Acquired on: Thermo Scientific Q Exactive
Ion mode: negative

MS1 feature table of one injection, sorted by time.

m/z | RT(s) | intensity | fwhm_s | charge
97.000 | 971 | 5.0e5 | 4 | -
87.009 | 971 | 4.6e5 | 144 | -
99.009 | 971 | 1.2e5 | 154 | -
98.974 | 972 | 4.3e5 | 9 | -
96.938 | 972 | 3.8e5 | 4 | -
432.856 | 972 | 1.2e5 | 33 | -
100.004 | 973 | 2.2e5 | 7 | -
334.879 | 974 | 3.3e5 | 41 | -
96.939 | 975 | 4.7e5 | 3 | -
100.004 | 975 | 2.2e5 | 2 | -
96.938 | 976 | 3.8e5 | 1 | -
352.890 | 978 | 1.8e5 | 40 | -
314.880 | 978 | 1.7e5 | 111 | -
254.913 | 978 | 7.8e5 | 136 | -
236.902 | 978 | 1.9e5 | 45 | -
97.000 | 979 | 4.6e5 | 4 | -
96.939 | 980 | 4.3e5 | 4 | -
97.000 | 981 | 4.3e5 | 6 | -
98.974 | 981 | 3.7e5 | 17 | -
156.998 | 982 | 2.5e5 | 147 | -
96.938 | 983 | 3.8e5 | 2 | -
100.004 | 984 | 2.0e5 | 13 | -
97.001 | 985 | 3.6e5 | 4 | -
96.939 | 986 | 3.9e5 | 3 | -
96.999 | 987 | 2.4e5 | 2 | -
146.966 | 987 | 1.5e5 | 3 | -
116.072 | 988 | 2.6e5 | 30 | -
76.970 | 989 | 3.1e5 | 30 | -
156.001 | 989 | 3.9e5 | 193 | -
97.000 | 989 | 3.4e5 | 3 | -
157.055 | 991 | 3.9e5 | 2 | -
96.939 | 991 | 3.5e5 | 4 | -
97.000 | 992 | 3.1e5 | 2 | -
141.070 | 992 | 1.1e5 | 2 | -
96.938 | 992 | 3.1e5 | 5 | -
96.977 | 993 | 2.1e5 | 13 | -
101.061 | 993 | 4.3e5 | 3 | -
116.960 | 993 | 3.7e5 | 10 | -
76.970 | 993 | 2.9e5 | 3 | -
97.001 | 993 | 2.2e5 | 2 | -
